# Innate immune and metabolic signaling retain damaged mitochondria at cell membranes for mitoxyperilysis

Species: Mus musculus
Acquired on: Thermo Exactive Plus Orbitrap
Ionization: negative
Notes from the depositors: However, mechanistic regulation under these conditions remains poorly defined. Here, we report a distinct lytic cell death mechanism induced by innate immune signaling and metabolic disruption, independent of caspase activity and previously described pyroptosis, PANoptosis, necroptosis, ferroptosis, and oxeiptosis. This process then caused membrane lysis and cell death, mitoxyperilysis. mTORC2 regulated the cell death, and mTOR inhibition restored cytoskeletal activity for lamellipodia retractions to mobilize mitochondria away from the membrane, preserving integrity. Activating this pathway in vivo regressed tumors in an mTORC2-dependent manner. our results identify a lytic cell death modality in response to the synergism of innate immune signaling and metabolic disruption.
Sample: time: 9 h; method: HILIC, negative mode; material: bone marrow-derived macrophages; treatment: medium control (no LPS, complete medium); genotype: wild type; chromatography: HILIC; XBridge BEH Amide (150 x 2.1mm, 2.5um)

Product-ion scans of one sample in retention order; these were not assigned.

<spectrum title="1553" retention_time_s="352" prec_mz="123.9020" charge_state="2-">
<moz>79.9570 80.9566 94.9808 95.9842 123.9021</moz>
<ab>2 1 2 2 100</ab>
</spectrum>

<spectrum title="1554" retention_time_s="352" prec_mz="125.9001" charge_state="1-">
<moz>119.9038 125.8999</moz>
<ab>1 100</ab>
</spectrum>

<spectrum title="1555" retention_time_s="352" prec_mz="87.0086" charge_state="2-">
<moz>52.5331 59.5169 63.4135 82.6324 87.0086 91.0068 91.0694 96.8071 97.5202</moz>
<ab>34 31 40 32 100 37 35 31 39</ab>
</spectrum>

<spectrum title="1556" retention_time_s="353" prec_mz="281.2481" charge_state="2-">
<moz>54.2296 54.4604 55.0823 55.6866 58.6172 59.6352 62.8562 71.2374 74.1984 74.8757 81.5189 83.0600 91.6329 97.1466 106.4073 122.6331 122.6937 125.2330 135.9379 141.7152 156.3670 156.9092 198.1396 216.4045 245.2490 281.2487 291.0266</moz>
<ab>1 1 1 1 1 1 1 1 1 1 1 1 3 1 1 1 1 1 1 1 2 2 1 2 2 100 2</ab>
</spectrum>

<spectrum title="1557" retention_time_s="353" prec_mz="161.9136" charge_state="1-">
<moz>55.9680 61.9878 63.9487 94.8763 101.0649 115.9208 140.8483 157.9888 161.9137</moz>
<ab>1 2 1 2 2 100 2 2 37</ab>
</spectrum>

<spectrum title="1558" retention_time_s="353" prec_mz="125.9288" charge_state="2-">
<moz>52.2578 53.7340 56.5985 56.7277 64.7141 68.0092 70.8921 72.0260 85.5022 91.7725 99.6972 101.1629 102.3716 107.9777 108.0969 111.5789 114.9265 115.4447 116.7496 117.9438 118.2738 119.6761 121.6676 125.9289 128.8918</moz>
<ab>2 2 2 2 2 2 2 2 2 2 2 2 2 2 2 2 2 2 2 2 2 2 2 100 2</ab>
</spectrum>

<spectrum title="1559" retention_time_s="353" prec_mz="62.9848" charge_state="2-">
<moz>62.9849 62.9921</moz>
<ab>100 36</ab>
</spectrum>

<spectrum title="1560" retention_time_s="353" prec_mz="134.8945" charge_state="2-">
<moz>50.9682 51.1435 51.3065 53.6557 56.5034 56.6469 58.0583 60.6582 61.4196 64.6857 71.6096 73.4003 74.6860 87.8340 91.6327 100.8351 101.0262 134.8947 153.7583</moz>
<ab>2 2 2 2 2 2 2 2 2 2 2 2 2 2 4 3 3 100 3</ab>
</spectrum>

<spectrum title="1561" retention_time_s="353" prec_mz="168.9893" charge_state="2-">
<moz>53.2456 53.3891 55.6399 74.8283 84.3422 87.3458 104.6975 121.6106 133.1693 134.8655 143.0788 154.8747 168.9896 174.7707</moz>
<ab>6 6 5 6 6 6 6 7 8 13 7 7 100 7</ab>
</spectrum>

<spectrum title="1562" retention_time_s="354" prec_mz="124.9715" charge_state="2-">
<moz>50.8493 66.2508 70.1390 71.8701 74.0170 76.9741 80.8684 81.0348 81.9529 84.8151 87.2872 87.8748 88.2305 96.9766 96.9931 108.7656 124.9717 131.8156 133.6296 135.0457 139.2262 140.2030</moz>
<ab>3 3 3 3 3 3 3 4 61 3 3 3 3 54 40 3 100 4 3 4 4 4</ab>
</spectrum>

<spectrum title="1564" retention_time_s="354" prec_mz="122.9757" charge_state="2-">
<moz>59.0134 64.9698 79.9571 94.9808 122.9759</moz>
<ab>1 2 51 48 100</ab>
</spectrum>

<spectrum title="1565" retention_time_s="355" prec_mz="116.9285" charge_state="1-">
<moz>73.0291 99.9258 116.9286</moz>
<ab>1 11 100</ab>
</spectrum>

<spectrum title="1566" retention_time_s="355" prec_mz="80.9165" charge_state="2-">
<moz>80.9166</moz>
<ab>100</ab>
</spectrum>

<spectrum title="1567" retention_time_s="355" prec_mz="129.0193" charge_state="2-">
<moz>85.0293 129.0195</moz>
<ab>100 12</ab>
</spectrum>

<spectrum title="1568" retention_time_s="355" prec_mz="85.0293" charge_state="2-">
<moz>52.5597 54.0551 58.4011 63.8009 63.8942 65.8009 72.4880 75.9653 77.1082 77.8920 83.5048 85.0293 87.6477 92.1782</moz>
<ab>2 1 2 2 2 2 1 2 2 2 2 100 2 2</ab>
</spectrum>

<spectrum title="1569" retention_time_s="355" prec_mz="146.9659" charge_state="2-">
<moz>61.9879 146.9662</moz>
<ab>100 3</ab>
</spectrum>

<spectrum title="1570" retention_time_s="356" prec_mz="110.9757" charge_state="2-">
<moz>79.9571 80.9650 95.9344 95.9523 110.9758</moz>
<ab>8 1 1 3 100</ab>
</spectrum>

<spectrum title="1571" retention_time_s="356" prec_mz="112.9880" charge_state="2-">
<moz>57.3069 57.4350 58.1869 59.6792 61.2333 66.5829 68.9953 70.9064 74.1267 74.5632 78.7218 84.9931 88.8832 90.1053 91.6328 95.9523 112.9884</moz>
<ab>6 5 5 5 5 5 100 5 6 5 5 11 5 6 11 8 45</ab>
</spectrum>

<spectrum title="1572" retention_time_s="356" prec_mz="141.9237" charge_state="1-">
<moz>55.0312 79.9147 99.9258 106.0309 109.9340 117.0449 141.9239</moz>
<ab>2 3 100 3 65 3 43</ab>
</spectrum>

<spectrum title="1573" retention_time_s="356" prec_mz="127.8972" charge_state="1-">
<moz>65.0626 111.1172 114.9780 117.8800 127.8974</moz>
<ab>3 3 3 3 100</ab>
</spectrum>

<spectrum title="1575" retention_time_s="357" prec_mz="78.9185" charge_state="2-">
<moz>78.9186</moz>
<ab>100</ab>
</spectrum>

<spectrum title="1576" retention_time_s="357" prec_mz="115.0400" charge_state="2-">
<moz>71.0135 71.0498 97.0295 97.9314 115.0401</moz>
<ab>3 100 11 4 65</ab>
</spectrum>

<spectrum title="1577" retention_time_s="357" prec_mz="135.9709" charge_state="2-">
<moz>79.9569 80.9649 105.9604 109.9420 135.9710</moz>
<ab>1 7 2 5 100</ab>
</spectrum>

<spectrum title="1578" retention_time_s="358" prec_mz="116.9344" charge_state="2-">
<moz>73.0290 99.9258 116.9344</moz>
<ab>2 43 100</ab>
</spectrum>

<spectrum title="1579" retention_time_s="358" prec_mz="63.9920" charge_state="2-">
<moz>63.9618 63.9921</moz>
<ab>1 100</ab>
</spectrum>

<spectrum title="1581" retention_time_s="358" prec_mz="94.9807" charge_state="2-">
<moz>52.1460 53.0415 58.5279 59.1550 63.5305 67.9791 73.4295 76.9697 79.9571 94.9808 111.8449</moz>
<ab>1 1 1 1 1 1 1 1 28 100 1</ab>
</spectrum>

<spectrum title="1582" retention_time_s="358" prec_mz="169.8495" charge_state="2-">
<moz>50.7211 56.8072 56.8877 60.0832 68.2231 78.9186 80.9167 91.6324 100.6926 127.2253 132.6273 134.8657 153.6675 167.1343 169.8498</moz>
<ab>1 1 1 1 1 7 10 2 1 1 1 2 1 2 100</ab>
</spectrum>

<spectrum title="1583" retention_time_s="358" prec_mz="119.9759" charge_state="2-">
<moz>51.8659 53.4150 53.6893 54.2088 54.4900 59.2457 61.9878 66.8331 68.7416 68.8137 75.4504 78.7321 79.8257 79.9571 99.6240 109.5090 113.1385 119.9761</moz>
<ab>2 2 2 2 2 2 43 2 2 2 2 2 2 43 3 2 2 100</ab>
</spectrum>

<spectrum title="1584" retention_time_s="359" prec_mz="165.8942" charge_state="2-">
<moz>50.2875 56.6464 57.2144 61.3941 61.9879 68.1648 80.9166 90.4661 94.7106 110.1119 134.8233 144.8577 165.8948</moz>
<ab>2 3 2 4 35 3 100 3 3 3 3 3 20</ab>
</spectrum>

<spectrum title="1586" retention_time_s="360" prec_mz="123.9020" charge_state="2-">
<moz>79.9571 80.9564 94.9808 95.9803 95.9841 98.5904 123.9021 129.9259</moz>
<ab>4 3 3 1 2 1 100 1</ab>
</spectrum>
